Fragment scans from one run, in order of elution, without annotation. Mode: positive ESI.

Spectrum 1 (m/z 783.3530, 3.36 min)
783.354: 65
700.574: 7
415.150: 6
233.751: 5
209.120: 25
209.103: 6
184.074: 100
135.082: 7
86.097: 8
71.075: 5

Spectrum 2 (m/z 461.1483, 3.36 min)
417.148: 3
416.146: 29
415.143: 100
397.132: 5
342.109: 8
341.106: 31
323.099: 2
303.095: 2
285.079: 4
225.043: 5
207.036: 2
149.012: 6
131.002: 10
112.991: 5
85.051: 4

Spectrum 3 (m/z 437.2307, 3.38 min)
407.102: 5
339.994: 4
235.116: 8
209.118: 37
194.865: 4
135.082: 21
81.071: 4
61.041: 100

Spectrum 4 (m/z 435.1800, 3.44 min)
435.176: 100
400.210: 1
399.199: 5
89.060: 1

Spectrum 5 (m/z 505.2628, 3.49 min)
505.264: 100
320.872: 6
260.020: 8
259.168: 6
184.076: 9
133.066: 7
109.145: 7
104.108: 10
102.133: 6
94.018: 6
86.098: 7
57.922: 5

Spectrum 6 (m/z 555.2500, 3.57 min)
555.254: 100
445.315: 2
438.440: 2
381.296: 2
355.979: 2
227.086: 4
135.082: 3
126.023: 6
78.061: 2

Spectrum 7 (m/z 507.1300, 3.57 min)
507.129: 100
480.517: 3
471.156: 6
78.999: 2

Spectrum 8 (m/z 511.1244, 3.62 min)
511.125: 100
473.155: 7
287.880: 5
218.145: 5
205.966: 6
88.972: 4

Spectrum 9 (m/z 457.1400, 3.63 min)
457.136: 100
279.552: 4
234.728: 5
157.086: 5
89.060: 8
86.787: 4
77.667: 4
73.738: 4
56.866: 3

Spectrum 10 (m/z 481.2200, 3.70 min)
481.217: 100
445.247: 3
445.193: 2
403.994: 2
331.999: 2
270.200: 3
255.716: 2
184.075: 5
126.023: 4
121.102: 4
107.086: 2
104.107: 4

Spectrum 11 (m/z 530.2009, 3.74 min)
484.168: 4
466.158: 4
445.140: 8
444.144: 28
443.141: 100
426.133: 10
425.130: 36
408.124: 3
407.119: 14
363.184: 7
345.174: 9
327.162: 6
213.969: 21
195.959: 27
190.953: 32
172.943: 38
154.932: 10
136.924: 4

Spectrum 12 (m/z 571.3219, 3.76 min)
571.327: 9
484.175: 4
444.149: 6
443.141: 23
425.137: 9
213.971: 5
203.113: 6
202.108: 100
195.961: 9
190.955: 4
184.076: 4
172.945: 9
145.051: 20
123.117: 23
102.092: 3
89.060: 3
84.081: 4
81.071: 5

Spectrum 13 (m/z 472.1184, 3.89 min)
417.094: 12
416.091: 48
402.078: 4
401.068: 15
399.086: 12
398.081: 30
385.068: 3
384.061: 26
383.057: 100
383.012: 3
382.092: 4
357.078: 8
342.059: 4
341.053: 8
339.074: 5
327.036: 5
249.025: 5
135.081: 7

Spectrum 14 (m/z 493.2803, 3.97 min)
267.137: 4
173.118: 3
136.084: 11
135.080: 100
107.049: 3
103.039: 2
99.080: 19
81.070: 5
75.044: 3
69.070: 3
57.034: 6

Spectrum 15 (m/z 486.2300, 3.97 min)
303.120: 3
302.126: 3
301.118: 21
210.121: 12
209.117: 100
209.076: 6
142.940: 2
136.085: 3
135.080: 58
81.070: 2

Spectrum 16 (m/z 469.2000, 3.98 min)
315.723: 3
301.118: 21
210.123: 4
209.117: 82
136.085: 3
135.080: 100
95.086: 3

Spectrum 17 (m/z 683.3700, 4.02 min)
632.376: 5
614.957: 5
475.102: 5
391.797: 5
328.839: 4
251.132: 24
243.171: 5
209.119: 7
173.120: 6
173.098: 13
135.082: 19
117.055: 100
99.081: 32
93.075: 4
81.071: 5
75.045: 4
69.070: 5
57.034: 5

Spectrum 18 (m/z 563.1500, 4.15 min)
563.156: 100
479.059: 6
133.854: 4
107.086: 6
105.925: 5
57.034: 4

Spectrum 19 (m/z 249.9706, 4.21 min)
249.972: 3
228.957: 3
227.958: 11
226.954: 100
226.934: 6
209.947: 7
208.944: 58
204.940: 2
203.938: 61
185.928: 21
135.082: 4
121.102: 3
117.055: 15
107.086: 3
95.087: 2
93.071: 3
58.066: 2
57.034: 2

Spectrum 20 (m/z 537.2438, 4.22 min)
537.243: 50
520.976: 5
324.101: 5
320.120: 5
285.113: 8
284.348: 5
185.078: 5
184.073: 100
121.858: 4
101.006: 4
86.097: 5

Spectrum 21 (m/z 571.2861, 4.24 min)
571.287: 100
358.285: 8
357.283: 6
343.161: 4
300.889: 5
160.920: 5

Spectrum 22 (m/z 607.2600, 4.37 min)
607.264: 100
571.298: 5
405.211: 1
398.710: 1
332.069: 1
321.111: 3
184.076: 1
107.987: 1
85.062: 1
74.908: 1
73.029: 1
72.106: 1

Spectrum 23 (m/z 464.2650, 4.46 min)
287.199: 8
279.158: 10
217.122: 5
210.121: 9
209.117: 60
205.122: 13
192.110: 6
191.107: 22
173.096: 19
146.091: 9
145.086: 100
141.018: 17
136.084: 5
135.080: 43
117.056: 5
89.060: 6
71.049: 14
57.034: 4

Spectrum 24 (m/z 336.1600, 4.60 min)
336.162: 18
242.138: 7
162.070: 4
138.050: 20
137.058: 5
136.052: 100
125.117: 3
124.112: 32
123.118: 13
81.071: 4

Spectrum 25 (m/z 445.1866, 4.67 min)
357.178: 11
356.170: 49
236.103: 15
235.096: 100
235.075: 5
209.119: 4
184.075: 7
178.000: 27
174.102: 13
173.096: 46
145.102: 4
145.066: 5
135.082: 14
126.023: 4
123.118: 12
117.056: 18
109.102: 18
81.070: 4

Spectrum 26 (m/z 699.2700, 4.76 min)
699.267: 100
646.592: 10
332.180: 8
324.190: 8
254.896: 7
248.046: 8
184.076: 15
135.082: 12
119.086: 14
75.921: 8
71.086: 7
69.071: 11
62.091: 7

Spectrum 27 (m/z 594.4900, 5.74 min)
447.346: 3
316.200: 5
145.122: 15
95.085: 4
81.070: 3
74.068: 4
73.065: 100
55.055: 11

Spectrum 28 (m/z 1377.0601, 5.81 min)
783.586: 4
782.563: 10
723.502: 3
600.513: 2
599.497: 9
577.520: 3
184.073: 10
146.982: 100
95.086: 5
86.096: 38
83.086: 2
81.070: 4
69.071: 4
67.055: 2
57.071: 4

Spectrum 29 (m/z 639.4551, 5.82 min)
639.456: 88
621.449: 4
362.235: 21
361.232: 100
360.224: 9
359.216: 38
325.214: 2
95.086: 5
81.070: 2

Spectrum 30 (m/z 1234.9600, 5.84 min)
696.401: 6
641.475: 20
640.461: 58
639.455: 100
619.493: 7
617.484: 10
508.117: 5
443.070: 5
361.231: 37
360.227: 20
359.216: 58
286.901: 4
217.084: 4
205.834: 4
152.081: 4
146.982: 77
86.097: 30
82.999: 4

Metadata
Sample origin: Homo sapiens
Mass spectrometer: Q Exactive
Preparation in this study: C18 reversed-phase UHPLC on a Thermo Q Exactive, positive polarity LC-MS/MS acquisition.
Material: blood plasma
Method: C18 RP-UHPLC, positive mode, Q Exactive
Project: ONR HumanStudy
